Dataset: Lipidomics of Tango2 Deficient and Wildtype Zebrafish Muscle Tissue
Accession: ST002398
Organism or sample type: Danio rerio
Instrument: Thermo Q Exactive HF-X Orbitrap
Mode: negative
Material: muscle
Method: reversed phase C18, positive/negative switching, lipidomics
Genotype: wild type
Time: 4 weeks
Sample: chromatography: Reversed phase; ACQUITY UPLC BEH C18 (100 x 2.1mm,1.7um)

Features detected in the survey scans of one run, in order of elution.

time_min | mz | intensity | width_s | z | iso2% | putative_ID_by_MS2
10.48 | 855.598 | 2.0e7 | 7 | - | - |
10.48 | 794.573 | 1.9e7 | 7 | 1 | - | C45H82NO8P [M-H]-
10.48 | 767.542 | 1.6e7 | 13 | - | - |
10.48 | 1574.121 | 9.0e6 | 7 | 1 | - |
10.50 | 899.568 | 3.7e7 | 6 | 1 | 16 | PI 39:4, C48H85O13P [M-H]-
10.50 | 849.551 | 1.6e7 | 15 | - | - |
10.50 | 1594.123 | 1.0e7 | 6 | 1 | 63 |
10.50 | 782.573 | 1.0e7 | 13 | 1 | 13 |
10.52 | 760.531 | 2.1e8 | 7 | 1 | 15 |
10.52 | 740.526 | 1.5e8 | 7 | 1 | - | PE 36:3, C41H76NO8P [M-H]-
10.52 | 722.515 | 7.0e7 | 6 | 1 | 11 | C41H74NO7P [M-H]-
10.52 | 709.554 | 5.3e7 | 6 | 1 | 10 |
10.52 | 906.625 | 3.2e7 | 7 | 1 | 15 |
10.52 | 842.595 | 2.3e7 | 12 | 1 | - |
10.52 | 848.547 | 1.5e7 | 15 | - | - |
10.54 | 748.531 | 8.9e7 | 7 | 1 | 12 |
10.54 | 752.526 | 5.0e7 | 7 | 1 | 12 | PE 37:4, C42H76NO8P [M-H]-
10.54 | 775.550 | 1.4e7 | 7 | 1 | 13 |
10.54 | 568.533 | 1.2e7 | 7 | 1 | - |
10.54 | 846.604 | 1.0e7 | 7 | 1 | - |
10.54 | 702.511 | 1.0e7 | 8 | 1 | 13 |
10.54 | 871.573 | 9.0e6 | 7 | - | - |
10.56 | 786.531 | 3.5e7 | 13 | 1 | - | PS 36:2, C42H78NO10P [M-H]-
10.56 | 728.527 | 2.7e7 | 7 | 1 | - | PE 35:2, C40H76NO8P [M-H]-
10.56 | 788.585 | 1.5e7 | 7 | 1 | - |
10.56 | 728.564 | 7.8e6 | 7 | 1 | - |
10.58 | 872.607 | 3.9e7 | 6 | 1 | 20 |
10.58 | 812.585 | 1.7e7 | 6 | 1 | - |
10.58 | 862.560 | 8.2e6 | 10 | - | - |
10.60 | 898.621 | 6.0e7 | 6 | 1 | 18 |
10.62 | 837.550 | 3.7e7 | 29 | - | - |
10.62 | 838.600 | 3.3e7 | 6 | 1 | 14 |
10.64 | 816.557 | 4.1e7 | 7 | 1 | - |
10.64 | 913.584 | 9.1e6 | 6 | 1 | - |
10.67 | 778.563 | 3.0e8 | 9 | 1 | 13 |
10.67 | 718.541 | 1.5e8 | 7 | 1 | 12 |
10.67 | 1512.125 | 1.5e7 | 6 | 1 | 43 |
10.69 | 790.542 | 9.3e8 | 9 | 1 | 14 | PE 40:6, C45H78NO8P [M-H]-
10.69 | 1538.142 | 6.3e7 | 7 | 1 | 46 |
10.69 | 1524.105 | 5.9e7 | 6 | 1 | 44 |
10.69 | 1582.088 | 3.1e7 | 6 | 1 | 50 |
10.71 | 1550.120 | 1.5e8 | 8 | 1 | 50 |
10.71 | 854.594 | 2.9e7 | 9 | 1 | - | PC 38:4, C46H84NO8P [M+HCOO]-
10.71 | 1576.136 | 2.0e7 | 10 | 1 | - |
10.71 | 794.577 | 8.7e6 | 8 | 1 | - |
10.73 | 804.578 | 8.4e8 | 10 | 1 | 14 |
10.73 | 744.557 | 3.8e8 | 10 | 1 | 12 |
10.73 | 1564.157 | 1.2e8 | 9 | 1 | 52 |
10.75 | 1590.173 | 3.5e7 | 9 | 1 | 52 |
10.77 | 582.512 | 4.8e7 | 6 | 1 | 8 |
10.77 | 536.506 | 4.3e7 | 6 | 1 | 8 |
10.77 | 1508.110 | 1.6e7 | 6 | 1 | 48 |
10.79 | 748.531 | 1.4e8 | 6 | 1 | - |
10.79 | 736.531 | 2.5e7 | 5 | 1 | - | PE O-37:5, C42H76NO7P [M-H]-
10.79 | 762.546 | 2.5e7 | 5 | 1 | - |
10.79 | 715.578 | 1.6e7 | 6 | 1 | - |
10.79 | 775.600 | 1.4e7 | 6 | 1 | - |
10.79 | 1534.125 | 9.0e6 | 6 | 1 | 59 |
10.79 | 812.545 | 8.2e6 | 27 | 1 | - |
10.79 | 878.594 | 8.2e6 | 17 | - | - |
10.81 | 856.610 | 5.1e7 | 7 | 1 | 17 | PC 38:3, C46H86NO8P [M+HCOO]-
10.81 | 796.589 | 2.1e7 | 9 | 1 | 16 | C45H84NO8P [M-H]-
10.83 | 784.552 | 5.4e7 | 7 | 1 | - |
10.83 | 810.568 | 5.1e7 | 7 | 1 | 9 |
10.83 | 778.541 | 2.4e7 | 5 | 1 | 17 | PE 39:5, C44H78NO8P [M-H]-
10.83 | 892.610 | 1.5e7 | 6 | 1 | 16 | C50H87NO10P-
10.83 | 913.584 | 1.1e7 | 6 | 1 | 21 | PI 40:4, C49H87O13P [M-H]-
10.83 | 1570.148 | 7.0e6 | 6 | 1 | 65 |
10.85 | 830.594 | 4.7e8 | 9 | 1 | 16 | PC 36:2, C44H84NO8P [M+HCOO]-
10.85 | 770.573 | 2.0e8 | 9 | 1 | 12 |
10.85 | 863.567 | 6.1e7 | 7 | 1 | 16 |
10.85 | 1616.188 | 3.2e7 | 6 | 1 | 50 |
10.87 | 1578.160 | 1.3e7 | 11 | 1 | 56 |
10.87 | 754.542 | 8.5e6 | 11 | 1 | - |
10.89 | 792.557 | 8.0e7 | 4 | 1 | 12 | PE 40:5, C45H80NO8P [M-H]-
10.89 | 1552.137 | 2.4e7 | 6 | 1 | 62 |
10.89 | 690.510 | 1.0e7 | 7 | 1 | - | PE 32:0, C37H74NO8P [M-H]-
10.89 | 1502.120 | 9.8e6 | 7 | 1 | 44 |
10.91 | 766.542 | 5.3e8 | 7 | 1 | 13 |
10.91 | 864.615 | 5.8e7 | 6 | 1 | 17 |
10.91 | 732.557 | 5.4e7 | 9 | 1 | 12 |
10.91 | 1514.121 | 1.6e7 | 6 | 1 | - |
10.91 | 1534.089 | 1.4e7 | 5 | 1 | - |
10.91 | 724.531 | 1.2e7 | 15 | 1 | - |
10.91 | 1484.073 | 1.1e7 | 6 | 1 | 56 |
10.91 | 889.583 | 9.0e6 | 12 | 1 | 15 | PI 38:2, C47H87O13P [M-H]-
10.91 | 1586.156 | 7.6e6 | 6 | 1 | - |
10.91 | 1510.090 | 7.2e6 | 6 | 1 | 64 |
10.93 | 716.526 | 2.0e8 | 7 | 1 | - | PE 34:1, C39H76NO8P [M-H]-
10.93 | 792.579 | 7.2e7 | 7 | 1 | 13 |
10.93 | 1540.137 | 3.1e7 | 6 | 1 | 50 |
10.93 | 1566.166 | 1.1e7 | 7 | 1 | 54 |
10.93 | 1464.105 | 7.9e6 | 6 | 1 | - |
10.95 | 818.594 | 3.2e8 | 7 | 1 | 16 |
10.95 | 758.573 | 1.4e8 | 7 | 1 | 13 | C42H82NO8P [M-H]-
10.95 | 1490.121 | 1.8e7 | 6 | 1 | 48 |
10.95 | 1592.188 | 1.6e7 | 6 | 1 | 45 |
10.95 | 838.559 | 1.4e7 | 37 | 1 | 15 |
10.95 | 906.626 | 1.1e7 | 9 | 1 | - |
10.95 | 840.616 | 6.9e6 | 6 | 1 | - |
10.97 | 880.610 | 6.4e7 | 6 | 1 | 28 |
10.97 | 853.648 | 1.6e7 | 6 | 1 | 16 |
10.97 | 793.626 | 1.4e7 | 5 | 1 | 10 |
10.97 | 862.562 | 8.4e6 | 35 | - | - |
10.99 | 1034.689 | 1.7e7 | 6 | 1 | 21 |
10.99 | 620.528 | 1.6e7 | 7 | 1 | 8 |
10.99 | 574.522 | 1.3e7 | 6 | 1 | - |
11.01 | 856.610 | 4.1e7 | 7 | 1 | - | C46H86NO8P [M+HCOO]-
11.01 | 596.528 | 1.9e7 | 6 | 1 | 8 |
11.01 | 796.589 | 1.6e7 | 7 | 1 | - | C45H84NO8P [M-H]-
11.01 | 550.522 | 1.4e7 | 6 | 1 | - | C35H69NO3 [M-H]-
11.01 | 800.563 | 1.3e7 | 7 | 1 | - |
11.01 | 584.528 | 1.2e7 | 6 | 1 | - |
11.01 | 538.522 | 1.0e7 | 6 | 1 | - |
11.01 | 1610.153 | 6.9e6 | 6 | 1 | 68 |
11.03 | 774.547 | 7.7e8 | 7 | 1 | - |
11.03 | 1551.100 | 2.6e7 | 5 | - | - |
11.03 | 1548.141 | 2.3e7 | 9 | 1 | - |
11.03 | 806.565 | 7.9e6 | 5 | - | - |
11.03 | 1534.125 | 7.8e6 | 6 | 1 | 61 |
11.05 | 742.542 | 2.7e8 | 6 | 1 | - |
11.05 | 762.546 | 2.6e7 | 12 | 1 | 14 | C44H78NO7P [M-H]-
11.05 | 1519.094 | 1.7e7 | 6 | 1 | 29 |
11.05 | 1137.766 | 1.6e7 | 12 | 1 | 23 |
11.05 | 1522.125 | 1.1e7 | 6 | 1 | 71 |
11.08 | 750.547 | 3.9e7 | 6 | 1 | - |
11.08 | 1516.136 | 1.8e7 | 6 | 1 | - |
11.08 | 788.584 | 1.2e7 | 6 | 1 | - |
11.08 | 1593.190 | 9.7e6 | 6 | - | - |
11.10 | 1089.745 | 1.2e7 | 6 | 1 | 19 |
11.10 | 439.417 | 1.1e7 | 6 | 1 | - |
11.12 | 804.580 | 3.4e7 | 16 | - | - |
11.14 | 776.559 | 1.5e8 | 12 | 1 | 19 |
11.16 | 764.586 | 2.3e7 | 6 | 1 | 14 |
11.16 | 932.641 | 1.5e7 | 7 | 1 | 28 |
11.16 | 704.562 | 1.3e7 | 6 | 1 | 12 |
11.16 | 816.615 | 1.2e7 | 7 | 1 | - | C44H86NO7P [M+HCOO]-
11.16 | 840.615 | 9.6e6 | 6 | 1 | - |
11.16 | 756.595 | 7.3e6 | 7 | 1 | - |
11.18 | 792.557 | 4.4e8 | 6 | 1 | 23 | PE 40:5, C45H80NO8P [M-H]-
11.18 | 790.600 | 7.7e7 | 7 | 1 | - |
11.18 | 730.578 | 3.9e7 | 7 | 1 | 11 | C41H81NO7P-
11.18 | 904.621 | 2.6e7 | 6 | 1 | 94 |
11.18 | 1586.118 | 1.2e7 | 6 | 1 | 70 |
11.18 | 1538.156 | 1.1e7 | 7 | 1 | 62 |
11.20 | 784.589 | 1.3e7 | 7 | 1 | 17 |
11.20 | 701.513 | 7.7e6 | 11 | 1 | 14 | PA 36:1, C39H75O8P [M-H]-
11.22 | 768.557 | 1.3e8 | 7 | 1 | - | PE 38:3, C43H80NO8P [M-H]-
11.22 | 844.610 | 2.8e7 | 9 | 1 | 34 |
11.24 | 878.604 | 2.9e7 | 6 | 1 | 26 |
11.26 | 780.557 | 2.6e7 | 6 | 1 | - |
11.28 | 750.547 | 1.4e8 | 6 | 1 | 12 | C43H78NO7P [M-H]-
11.28 | 888.627 | 6.6e7 | 5 | 1 | 19 |
11.28 | 730.542 | 6.5e7 | 7 | 1 | - | PE 35:1, C40H78NO8P [M-H]-
11.28 | 788.548 | 5.3e7 | 20 | 1 | - |
11.28 | 1261.819 | 1.6e7 | 6 | 1 | 29 |
11.30 | 726.547 | 3.7e7 | 15 | 1 | 12 | C41H78NO7P [M-H]-
11.30 | 764.562 | 1.5e7 | 6 | 1 | - | C44H80NO7P [M-H]-
11.30 | 1103.761 | 8.8e6 | 12 | 1 | 28 |
11.30 | 672.563 | 8.5e6 | 6 | 1 | - |
11.32 | 700.531 | 8.7e7 | 7 | 1 | 10 | C39H76NO7P [M-H]-
11.32 | 862.611 | 2.5e7 | 6 | 1 | 21 |
11.32 | 798.568 | 1.5e7 | 6 | 1 | - |
11.34 | 1235.803 | 1.3e7 | 6 | 1 | 31 |
11.34 | 844.587 | 1.2e7 | 5 | 1 | 19 | PE 44:7, C49H84NO8P [M-H]-
11.36 | 1151.782 | 1.6e7 | 6 | 1 | 31 |
11.38 | 858.626 | 6.1e7 | 7 | 1 | - | PC 38:2, C46H88NO8P [M+HCOO]-
11.38 | 818.572 | 5.2e7 | 6 | 1 | - |
11.38 | 798.605 | 2.4e7 | 9 | 1 | - | PE 40:2, C45H86NO8P [M-H]-
11.40 | 806.595 | 1.7e8 | 6 | 1 | 14 |
11.40 | 746.573 | 8.2e7 | 6 | 1 | 13 |
11.40 | 1594.204 | 3.3e7 | 6 | 1 | 46 |
11.40 | 782.573 | 2.2e7 | 9 | 1 | - |
11.40 | 756.558 | 1.1e7 | 16 | 1 | - | PE 37:2, C42H80NO8P [M-H]-
11.40 | 804.616 | 9.2e6 | 6 | 1 | - |
11.40 | 1646.235 | 8.4e6 | 7 | 1 | 55 |
11.40 | 1568.190 | 7.0e6 | 5 | 1 | 74 |
11.42 | 832.610 | 6.9e8 | 7 | 1 | 16 |
11.42 | 772.589 | 3.3e8 | 7 | 1 | 13 | C43H84NO8P [M-H]-
11.42 | 1620.219 | 6.7e7 | 6 | 1 | 56 |
11.42 | 866.631 | 7.5e6 | 9 | 1 | - |
11.44 | 769.625 | 3.0e7 | 7 | 1 | - |
11.44 | 829.647 | 2.9e7 | 7 | 1 | 15 | SM 40:2;O2, C45H89N2O6P [M+HCOO]-
11.44 | 822.581 | 7.4e6 | 10 | 1 | - |
11.46 | 802.579 | 1.4e7 | 7 | 1 | - |
11.48 | 1600.195 | 1.3e7 | 5 | 1 | 63 |
11.48 | 860.635 | 1.1e7 | 14 | 1 | - |
11.48 | 838.601 | 8.0e6 | 6 | 1 | - |
11.48 | 1036.704 | 7.6e6 | 6 | 1 | 21 |
11.50 | 812.584 | 1.9e8 | 6 | 1 | 14 | C45H83NO9P-
11.50 | 855.663 | 4.5e7 | 6 | 1 | 16 | SM 42:3;O2, C47H91N2O6P [M+HCOO]-
11.50 | 795.641 | 3.7e7 | 6 | 1 | 15 |
11.50 | 743.610 | 3.4e7 | 6 | 1 | 11 |
11.50 | 803.631 | 3.4e7 | 6 | 1 | 17 | SM 38:1;O2, C43H87N2O6P [M+HCOO]-
11.50 | 884.642 | 1.4e7 | 9 | 1 | 17 |
11.53 | 776.563 | 1.2e8 | 7 | 1 | - |
11.53 | 714.547 | 3.7e7 | 7 | 1 | 11 | C40H78NO7P [M-H]-
11.53 | 610.543 | 2.3e7 | 5 | 1 | 8 |
11.53 | 564.538 | 2.0e7 | 7 | 1 | 7 | Cer 36:1;O2, C36H71NO3 [M-H]-
11.53 | 892.621 | 1.9e7 | 6 | 1 | 20 |
11.57 | 802.644 | 1.2e7 | 14 | - | - |
11.59 | 1062.721 | 1.7e8 | 6 | 1 | 26 | C63H101NO10P-
11.59 | 1002.699 | 4.4e7 | 6 | 1 | 23 |
11.59 | 770.573 | 3.1e7 | 14 | 1 | - | PE 38:2, C43H82NO8P [M-H]-
11.59 | 794.573 | 1.5e7 | 7 | 1 | - | PE 40:4, C45H82NO8P [M-H]-
11.61 | 718.541 | 1.8e7 | 7 | 1 | 13 | PE 34:0, C39H78NO8P [M-H]-
11.61 | 1762.278 | 1.3e7 | 6 | 1 | 69 |
11.61 | 760.588 | 9.3e6 | 9 | 1 | - | C42H84NO8P [M-H]-
11.61 | 821.613 | 8.5e6 | 7 | - | - |
11.63 | 744.557 | 4.5e8 | 7 | 1 | 12 |
11.63 | 1490.122 | 1.6e7 | 6 | 1 | 42 |
11.63 | 876.625 | 1.6e7 | 6 | 1 | 19 |
11.63 | 1249.818 | 8.9e6 | 6 | 1 | 28 |
11.63 | 812.545 | 8.4e6 | 7 | 1 | 25 |
11.65 | 843.662 | 2.1e7 | 11 | 1 | 14 |
11.65 | 783.641 | 1.7e7 | 14 | - | - |
11.65 | 910.657 | 9.7e6 | 14 | 1 | 25 |
11.67 | 867.663 | 1.9e7 | 6 | 1 | 28 |
11.67 | 807.641 | 1.5e7 | 6 | 1 | 29 |
11.67 | 1165.798 | 1.3e7 | 7 | 1 | 27 |
11.67 | 688.590 | 7.8e6 | 6 | 1 | - |
11.71 | 802.579 | 3.2e7 | 7 | 1 | - |
11.71 | 1117.777 | 2.2e7 | 6 | 1 | 26 |
11.73 | 841.647 | 1.2e7 | 7 | - | - | C47H90N2O8P-
11.73 | 875.689 | 1.1e7 | 7 | 1 | 15 |
11.73 | 781.625 | 1.0e7 | 7 | 1 | - |
11.73 | 609.559 | 9.8e6 | 9 | 1 | 10 |
11.73 | 815.668 | 7.3e6 | 7 | - | - |
11.75 | 778.578 | 4.5e7 | 6 | 1 | - |
11.75 | 846.627 | 3.1e7 | 9 | 1 | 17 | PC 37:1, C45H88NO8P [M+HCOO]-
11.75 | 932.653 | 2.0e7 | 6 | 1 | - |
11.75 | 820.612 | 1.7e7 | 15 | - | - |
11.75 | 786.605 | 1.5e7 | 9 | 1 | 12 |
11.77 | 960.673 | 1.6e7 | 6 | 1 | 27 |
11.81 | 906.637 | 8.0e7 | 6 | 1 | 19 |
11.81 | 842.677 | 2.1e7 | 6 | - | - |
11.81 | 826.600 | 7.7e6 | 6 | 1 | - |
11.84 | 784.638 | 1.5e7 | 16 | 1 | 11 |
11.84 | 934.657 | 1.1e7 | 6 | 1 | - |
11.84 | 780.591 | 8.5e6 | 13 | 1 | - |
11.84 | 820.592 | 8.0e6 | 5 | 1 | - |
11.86 | 796.589 | 1.3e8 | 8 | 1 | 13 | C45H84NO8P [M-H]-
11.86 | 818.629 | 7.8e7 | 6 | 1 | 13 |
11.86 | 757.625 | 4.1e7 | 6 | - | - |
11.86 | 916.658 | 4.0e7 | 8 | 1 | 22 |
11.86 | 758.612 | 3.1e7 | 6 | 1 | 14 |
11.88 | 1131.792 | 8.6e6 | 10 | 1 | 30 |
11.90 | 816.660 | 4.6e7 | 6 | - | - |
11.90 | 852.637 | 9.6e6 | 6 | 1 | 37 |
11.90 | 862.666 | 8.8e6 | 6 | 1 | 15 |
11.90 | 942.674 | 7.9e6 | 5 | 1 | 26 |
11.92 | 890.642 | 1.1e8 | 5 | 1 | 20 |
11.92 | 758.573 | 1.8e7 | 7 | 1 | 14 | PE 37:1, C42H82NO8P [M-H]-
11.92 | 1263.835 | 1.7e7 | 6 | 1 | 30 |
11.92 | 608.564 | 9.2e6 | 6 | - | - |
11.94 | 675.668 | 1.3e7 | 7 | 1 | 16 |
11.94 | 640.590 | 8.8e6 | 6 | 1 | 11 |
11.96 | 705.679 | 7.5e6 | 6 | 1 | 13 |
11.98 | 728.562 | 2.2e8 | 6 | 1 | 12 |
11.98 | 702.547 | 3.4e7 | 6 | 1 | 12 |
11.98 | 920.653 | 9.5e6 | 12 | 1 | 31 |
12.00 | 886.657 | 3.5e7 | 6 | 1 | 17 |
12.00 | 826.636 | 1.5e7 | 6 | 1 | 16 |
12.00 | 754.579 | 9.4e6 | 12 | 1 | 20 |
12.00 | 624.595 | 8.0e6 | 7 | 1 | - |
12.02 | 856.695 | 1.6e7 | 8 | - | - |
12.02 | 970.724 | 7.3e6 | 6 | 1 | 21 |
12.04 | 860.642 | 6.6e7 | 9 | 1 | 16 | C47H91NO10P-
12.04 | 834.626 | 3.3e7 | 6 | 1 | 16 |
12.04 | 800.620 | 2.7e7 | 9 | 1 | 16 |
12.04 | 774.605 | 1.4e7 | 6 | 1 | 15 | C43H86NO8P [M-H]-
12.04 | 855.662 | 8.6e6 | 6 | - | - |
12.06 | 1064.736 | 2.5e7 | 6 | 1 | 25 |
12.06 | 866.653 | 6.9e6 | 14 | 1 | 50 |
12.09 | 857.678 | 2.6e8 | 6 | 1 | 16 | SM 42:2;O2, C47H93N2O6P [M+HCOO]-
12.09 | 797.657 | 2.2e8 | 6 | 1 | - |
12.09 | 830.676 | 8.9e7 | 8 | - | - |
12.09 | 824.666 | 4.3e7 | 6 | 1 | 15 |
12.09 | 912.673 | 2.6e7 | 8 | 1 | 19 |
12.09 | 876.680 | 1.7e7 | 8 | 1 | 15 |
12.09 | 1670.357 | 1.3e7 | 6 | 1 | 56 |
12.09 | 870.669 | 1.0e7 | 6 | 1 | 16 |
12.09 | 852.652 | 9.7e6 | 9 | 1 | 15 |
12.09 | 944.708 | 9.2e6 | 6 | 1 | 21 |
12.13 | 664.591 | 1.7e7 | 6 | 1 | - |
12.13 | 618.585 | 1.4e7 | 7 | 1 | 12 | C40H77NO3 [M-H]-
12.13 | 780.594 | 9.8e6 | 7 | 1 | - | C45H84NO7P [M-H]-
12.13 | 883.694 | 8.6e6 | 6 | 1 | - | SM 44:3;O2, C49H95N2O6P [M+HCOO]-
12.13 | 823.674 | 7.1e6 | 6 | - | - |
12.15 | 799.657 | 3.9e7 | 10 | 1 | - |
12.15 | 1090.751 | 9.6e6 | 6 | 1 | 23 | C65H105NO10P-
12.15 | 938.688 | 8.6e6 | 12 | 1 | - |
12.17 | 831.663 | 1.7e8 | 6 | 1 | 15 |
12.17 | 771.641 | 1.7e8 | 7 | 1 | 13 |
12.17 | 844.652 | 1.5e7 | 10 | 1 | 14 |
12.17 | 716.562 | 1.4e7 | 7 | 1 | 13 | C40H80NO7P [M-H]-
12.17 | 1618.327 | 7.6e6 | 5 | 1 | 53 |
12.19 | 638.575 | 1.9e7 | 6 | 1 | 9 |
12.19 | 690.608 | 1.6e7 | 6 | 1 | 12 |
12.19 | 644.601 | 1.3e7 | 6 | 1 | 10 |
12.19 | 904.657 | 1.2e7 | 6 | 1 | 22 |
12.19 | 798.606 | 1.2e7 | 7 | 1 | - |
12.21 | 592.569 | 1.5e7 | 6 | 1 | 8 |
12.23 | 808.670 | 3.2e7 | 6 | 1 | 16 |
12.23 | 772.590 | 3.2e7 | 8 | 1 | - |
12.23 | 854.676 | 2.5e7 | 6 | 1 | - |
12.25 | 654.606 | 1.9e7 | 8 | 1 | 31 |
12.27 | 871.694 | 2.6e7 | 13 | 1 | 17 |
12.27 | 811.673 | 2.4e7 | 11 | - | - |
12.27 | 742.578 | 8.5e6 | 15 | - | - |
12.29 | 960.684 | 3.1e7 | 5 | 1 | - |
12.29 | 818.631 | 9.6e6 | 6 | 1 | 38 |
12.29 | 900.674 | 8.4e6 | 8 | 1 | - |
12.29 | 702.607 | 7.9e6 | 6 | 1 | - |
12.31 | 782.654 | 2.8e7 | 6 | 1 | 14 |
12.31 | 828.660 | 2.0e7 | 6 | 1 | - |
12.31 | 799.673 | 1.1e7 | 6 | - | - |
12.31 | 859.695 | 1.1e7 | 6 | 1 | 18 |
12.31 | 912.673 | 1.1e7 | 8 | 1 | - |
12.31 | 678.606 | 7.3e6 | 11 | 1 | - |
12.31 | 632.601 | 6.8e6 | 13 | 1 | 17 | C41H79NO3 [M-H]-
12.33 | 848.643 | 1.4e7 | 6 | 1 | 25 |
12.33 | 874.658 | 9.9e6 | 13 | 1 | 26 |
12.33 | 869.678 | 9.4e6 | 6 | 1 | - |
12.36 | 934.669 | 4.4e7 | 6 | 1 | 20 |
12.36 | 809.656 | 8.6e6 | 5 | 1 | - |
12.38 | 844.691 | 7.7e7 | 8 | 1 | - |
12.38 | 944.689 | 3.9e7 | 5 | 1 | 20 |
12.38 | 880.668 | 1.5e7 | 8 | 1 | 49 |
12.38 | 890.697 | 1.4e7 | 13 | 1 | 20 |
12.38 | 664.627 | 1.1e7 | 6 | 1 | 9 |
12.38 | 958.725 | 7.1e6 | 6 | 1 | - |
12.40 | 833.678 | 1.0e7 | 6 | 1 | - |
12.40 | 773.657 | 9.3e6 | 6 | 1 | 14 |
12.42 | 962.689 | 1.2e7 | 6 | 1 | 23 |
12.42 | 800.668 | 1.2e7 | 10 | 1 | 15 |
12.44 | 918.674 | 5.7e7 | 5 | 1 | 21 |
12.44 | 668.622 | 4.6e7 | 8 | 1 | 12 |
12.44 | 812.667 | 3.1e7 | 14 | 1 | - |
12.44 | 638.613 | 9.3e6 | 6 | 1 | 8 |
12.44 | 704.597 | 7.4e6 | 8 | 1 | 32 |
12.46 | 845.679 | 1.0e8 | 5 | 1 | 15 |
12.46 | 785.657 | 9.4e7 | 6 | 1 | 14 |
12.48 | 652.591 | 1.0e7 | 12 | 1 | - |
12.48 | 606.585 | 7.4e6 | 13 | 1 | 13 | C39H77NO3 [M-H]-
12.51 | 948.684 | 7.2e6 | 12 | 1 | 37 |
12.55 | 756.594 | 1.8e7 | 8 | 1 | - |
12.55 | 717.715 | 8.5e6 | 8 | 1 | 17 |
12.55 | 636.596 | 7.8e6 | 6 | - | - |
12.57 | 914.689 | 8.9e7 | 6 | 1 | 18 |
12.57 | 854.668 | 3.3e7 | 6 | 1 | 17 |
12.57 | 782.610 | 9.4e6 | 8 | 1 | - | C45H86NO7P [M-H]-
12.59 | 796.670 | 1.4e7 | 5 | 1 | - |
12.59 | 814.680 | 1.0e7 | 13 | 1 | 14 |
12.59 | 842.676 | 9.5e6 | 8 | 1 | - |
12.59 | 932.689 | 9.1e6 | 13 | 1 | - |
12.61 | 862.658 | 2.4e7 | 11 | 1 | - |
12.61 | 652.627 | 1.1e7 | 13 | 1 | 12 |
12.61 | 802.636 | 1.0e7 | 6 | 1 | 14 |
12.63 | 888.673 | 6.2e7 | 9 | 1 | 18 |
12.63 | 828.652 | 2.6e7 | 8 | 1 | 14 |
12.63 | 940.704 | 1.2e7 | 9 | 1 | 19 |
12.65 | 858.707 | 5.9e7 | 6 | - | - |
12.65 | 852.697 | 1.6e7 | 6 | 1 | 12 |
12.65 | 904.712 | 1.2e7 | 6 | 1 | 17 |
12.65 | 894.684 | 1.1e7 | 6 | 1 | 44 |
12.65 | 972.741 | 8.5e6 | 6 | 1 | 22 |
12.67 | 885.710 | 3.6e7 | 6 | 1 | 16 | SM 44:2;O2, C49H97N2O6P [M+HCOO]-
12.67 | 825.689 | 3.0e7 | 6 | - | - |
12.72 | 692.622 | 1.1e8 | 5 | 1 | 12 |
12.72 | 646.616 | 7.9e7 | 6 | 1 | 10 | C42H80NO3-
12.72 | 682.638 | 4.8e7 | 6 | 1 | 13 |
12.72 | 682.595 | 9.1e6 | 6 | 1 | 42 |
12.74 | 859.694 | 1.5e8 | 5 | 1 | 16 | SM 42:1;O2, C47H95N2O6P [M+HCOO]-
12.74 | 799.673 | 1.4e8 | 8 | 1 | 15 |
12.74 | 826.681 | 1.1e8 | 6 | 1 | 16 |
12.74 | 872.686 | 2.7e7 | 6 | 1 | 16 |
12.78 | 666.606 | 6.2e7 | 5 | 1 | 11 |
12.78 | 620.601 | 4.5e7 | 7 | 1 | 12 |
12.78 | 800.622 | 1.1e7 | 8 | 1 | - |
12.78 | 836.702 | 1.0e7 | 7 | 1 | 18 |
12.78 | 882.707 | 8.2e6 | 8 | 1 | - |
12.78 | 656.578 | 7.1e6 | 7 | 1 | 36 |
12.83 | 928.704 | 6.8e6 | 8 | 1 | - |
12.85 | 810.686 | 4.4e7 | 6 | 1 | 17 |
12.85 | 856.691 | 3.3e7 | 6 | 1 | - |
12.85 | 962.700 | 2.0e7 | 5 | 1 | 28 |
12.85 | 846.662 | 1.2e7 | 6 | 1 | 43 |
12.89 | 840.697 | 2.0e7 | 12 | 1 | - |
12.89 | 813.689 | 1.6e7 | 13 | - | - |
12.89 | 902.689 | 1.3e7 | 9 | 1 | 19 | PC 41:1, C49H96NO8P [M+HCOO]-
12.89 | 876.673 | 1.0e7 | 6 | 1 | 29 | PC 39:0, C47H94NO8P [M+HCOO]-
12.89 | 874.712 | 9.9e6 | 12 | - | - |
12.91 | 946.705 | 2.5e7 | 6 | 1 | 21 |
12.91 | 872.723 | 1.0e7 | 13 | - | - |
12.98 | 696.653 | 3.4e7 | 7 | 1 | 13 |
12.98 | 668.622 | 7.6e6 | 5 | 1 | - |
13.00 | 873.711 | 1.7e7 | 12 | - | - | SM 43:1;O2, C48H97N2O6P [M+HCOO]-
13.00 | 666.643 | 1.1e7 | 12 | 1 | 7 |
13.00 | 1441.922 | 9.1e6 | 15 | 1 | - |
